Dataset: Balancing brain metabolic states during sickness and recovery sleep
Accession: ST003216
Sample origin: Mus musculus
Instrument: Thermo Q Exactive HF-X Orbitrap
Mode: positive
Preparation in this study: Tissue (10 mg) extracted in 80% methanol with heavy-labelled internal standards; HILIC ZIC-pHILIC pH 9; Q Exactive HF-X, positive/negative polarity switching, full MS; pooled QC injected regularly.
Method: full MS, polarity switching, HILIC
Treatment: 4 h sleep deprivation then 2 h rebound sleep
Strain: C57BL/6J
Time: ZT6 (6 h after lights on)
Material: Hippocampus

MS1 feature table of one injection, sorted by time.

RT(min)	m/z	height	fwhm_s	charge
4.36	331.2222	5.1e5	11	-
4.38	98.0713	1.4e6	5	-
4.38	85.0760	1.0e6	6	-
4.38	123.1168	7.5e5	20	1
4.38	127.0753	3.5e5	167	-
4.38	420.1622	3.1e5	15	-
4.40	206.1022	3.6e5	27	-
4.42	83.0491	5.8e6	6	-
4.42	254.1403	2.8e6	11	-
4.42	253.1439	6.9e5	12	-
4.42	210.1144	3.5e5	8	-
4.44	160.0967	2.4e6	6	-
4.44	237.1137	1.8e6	10	1
4.44	258.0808	1.1e6	14	-
4.44	137.0925	4.7e5	8	-
4.44	236.1174	4.4e5	11	-
4.44	159.0651	3.4e5	37	-
4.46	135.1015	3.2e6	8	-
4.46	212.0891	3.1e5	28	-
4.48	86.0600	1.1e6	69	-
4.48	137.0771	7.4e5	6	-
4.48	137.0948	6.4e5	5	-
4.48	110.0712	4.8e5	6	-
4.48	137.0763	3.1e5	10	-
4.50	137.0673	9.6e5	17	-
4.50	281.1463	4.2e5	17	-
4.50	528.2620	3.8e5	28	-
4.51	85.0760	9.7e5	6	-
4.51	115.0865	5.2e5	12	-
4.55	384.2030	3.5e6	26	1
4.55	132.1019	1.5e6	61	1
4.55	383.2066	9.0e5	25	-
4.55	424.1858	3.7e5	25	-
4.55	161.0920	3.1e5	16	-
4.57	241.2034	3.3e6	25	2
4.57	135.1015	3.2e6	32	-
4.57	426.2022	3.2e5	18	-
4.57	356.1540	3.0e5	24	-
4.59	303.1217	3.7e6	13	1
4.59	302.1254	9.8e5	16	-
4.59	319.0956	8.5e5	15	1
4.59	299.1697	6.9e5	21	1
4.59	129.1045	5.2e5	6	-
4.59	229.2354	3.9e5	24	-
4.59	154.1035	3.1e5	22	-
4.61	160.0968	4.4e6	20	1
4.61	159.0628	3.2e6	17	1
4.61	423.1822	2.4e6	26	-
4.61	297.1700	1.9e6	19	-
4.61	442.2254	5.1e5	19	-
4.61	447.1808	4.5e5	17	-
4.61	445.1642	3.0e5	37	-
4.63	112.0756	8.8e5	21	-
4.63	111.0440	4.0e5	15	-
4.63	451.2450	3.5e5	19	1
4.65	171.1127	5.8e6	43	-
4.65	215.1084	5.0e5	20	-
4.65	187.1076	4.8e5	21	-
4.66	280.1436	6.5e6	20	-
4.66	263.1294	3.2e6	21	1
4.66	228.2320	2.8e6	24	-
4.66	255.1435	2.8e6	20	1
4.66	425.1988	1.6e6	21	-
4.66	166.0723	1.5e6	15	-
4.66	86.0600	1.1e6	24	-
4.66	245.1189	9.6e5	21	1
4.66	424.2026	8.9e5	19	-
4.66	262.1330	8.4e5	18	-
4.66	158.1175	7.7e5	22	-
4.66	186.0932	3.6e5	22	-
4.66	244.1225	3.1e5	19	-
4.70	80.0494	1.5e6	21	1
4.70	82.0651	1.1e6	19	-
4.70	89.0597	9.7e5	24	-
4.70	84.0525	8.3e5	21	-
4.70	266.1231	3.6e5	17	-
4.72	304.2994	5.4e5	32	1
4.72	219.1418	5.3e5	25	-
4.74	98.0712	9.4e5	7	-
4.74	85.0760	6.5e5	6	-
4.76	137.0684	8.9e5	17	-
4.78	197.1131	2.9e6	4	-
4.80	137.0932	6.2e5	7	-
4.80	137.0850	4.3e5	24	-
4.81	218.1385	5.3e6	20	-
4.81	171.1127	5.2e6	17	-
4.81	102.0661	1.7e6	5	-
4.81	182.1604	1.2e6	17	-
4.81	446.2184	5.7e5	12	1
4.81	456.2456	4.2e5	18	-
4.83	197.1131	5.4e6	6	1
4.83	267.0584	3.3e5	14	-
4.85	113.0345	3.7e6	14	1
4.85	245.0765	1.1e6	12	1
4.87	205.0989	3.0e5	10	-
4.89	125.0709	4.8e6	55	-
4.89	120.0807	2.3e6	12	1
4.89	130.0862	1.6e6	9	1
4.89	85.0760	1.6e6	5	-
4.89	103.0865	5.1e5	7	-
4.93	102.0661	5.5e6	9	1
4.93	229.1545	7.6e5	32	-
4.98	98.0712	2.2e6	3	-
4.98	112.0869	1.3e6	6	-
4.98	97.0760	7.9e5	5	-
4.98	110.0712	7.0e5	6	-
4.98	136.0869	3.9e5	6	-
4.98	163.0978	3.1e5	6	-
5.00	101.0709	1.2e6	43	1
5.00	85.0760	1.1e6	3	-
5.00	73.0760	5.5e5	5	-
5.00	122.0711	4.9e5	6	-
5.00	140.0818	4.2e5	6	-
5.00	121.0694	4.1e5	14	-
5.04	273.0838	3.7e5	15	-
5.06	122.0690	1.0e6	16	-
5.06	121.0615	5.0e5	16	-
5.08	135.1015	3.0e6	16	-
5.10	159.0277	4.0e5	16	-
5.12	240.1089	1.6e6	21	1
5.12	239.1484	3.2e5	75	-
5.15	103.0542	2.3e6	8	1
5.15	121.0842	2.1e6	6	-
5.15	98.0713	2.1e6	5	-
5.15	85.0760	1.0e6	5	-
5.15	110.0712	6.3e5	5	-
5.15	197.0781	3.0e5	18	-
5.17	302.1244	3.4e6	14	1
5.17	166.0904	5.1e5	16	-
5.19	312.1515	3.1e6	14	1
5.19	111.0810	2.7e6	8	-
5.21	131.0491	5.6e5	19	-
5.21	404.2173	3.4e5	12	-
5.23	130.0498	3.3e6	16	-
5.23	98.0713	2.2e6	5	-
5.23	85.0760	1.9e6	5	-
5.23	112.0869	1.3e6	5	-
5.23	101.0709	1.0e6	16	-
5.23	118.0651	8.7e5	21	-
5.23	110.0713	8.7e5	5	-
5.23	97.0760	7.9e5	5	-
5.23	122.0712	6.9e5	5	-
5.23	126.0773	6.5e5	16	-
5.23	138.0428	5.9e5	19	-
5.23	140.0818	5.1e5	5	-
5.23	139.0977	5.0e5	16	-
5.25	107.0491	6.5e5	17	-
5.25	152.1075	5.7e5	16	-
5.25	144.0807	5.0e5	20	-
5.25	137.0332	4.4e5	16	-
5.25	414.2446	3.3e5	18	-
5.27	175.1101	6.3e6	6	-
5.27	140.0793	6.3e5	17	-
5.27	166.0682	5.4e5	19	-
5.27	158.0899	4.2e5	17	-
5.27	137.0490	3.3e5	8	-
5.29	194.0845	5.9e6	10	-
5.29	171.1127	5.1e6	16	-
5.29	204.1229	3.9e6	7	-
5.29	330.0593	1.5e6	40	-
5.29	176.1318	6.3e5	19	-
5.29	212.0888	4.5e5	14	-
5.30	128.1013	2.2e6	17	-
5.30	149.0597	8.3e5	23	-
5.30	301.1390	4.1e5	17	-
5.32	176.1089	6.6e5	6	-
5.32	212.0892	5.8e5	18	-
5.32	517.4287	5.3e5	78	-
5.32	178.1177	3.3e5	17	-
5.34	274.0917	3.4e5	22	-
5.36	313.1754	4.7e5	111	-
5.36	166.0910	3.0e5	20	-
5.38	239.1388	5.0e6	26	-
5.38	175.1102	4.2e6	7	-
5.38	144.1019	1.3e6	22	-
5.40	219.0974	5.8e6	21	-
5.40	298.1142	3.0e5	17	-
5.44	132.1019	2.1e6	36	-
5.44	122.0811	1.6e6	21	-
5.44	193.1335	5.3e5	128	-
5.47	98.0713	1.4e6	5	-
5.47	73.0760	9.1e5	5	-
5.51	130.0499	6.3e6	17	-
5.51	84.0444	1.2e6	19	-
5.51	184.0604	4.8e5	33	-
5.51	220.1007	4.6e5	31	-
5.51	322.1604	3.4e5	26	-
5.53	194.0845	5.5e6	12	-
5.53	135.1015	3.1e6	22	-
5.53	129.1102	7.4e5	45	-
5.53	163.0753	3.2e5	178	-
5.55	171.1128	6.4e6	19	-
5.55	129.1046	4.7e6	7	-
5.55	172.0967	3.8e5	122	-
5.57	158.0811	3.1e5	82	-
5.59	84.0557	6.1e6	3	-
5.59	123.0553	6.0e6	5	-
5.59	114.0662	5.7e6	5	1
5.59	113.0710	5.5e6	3	-
5.59	126.0662	5.4e6	5	-
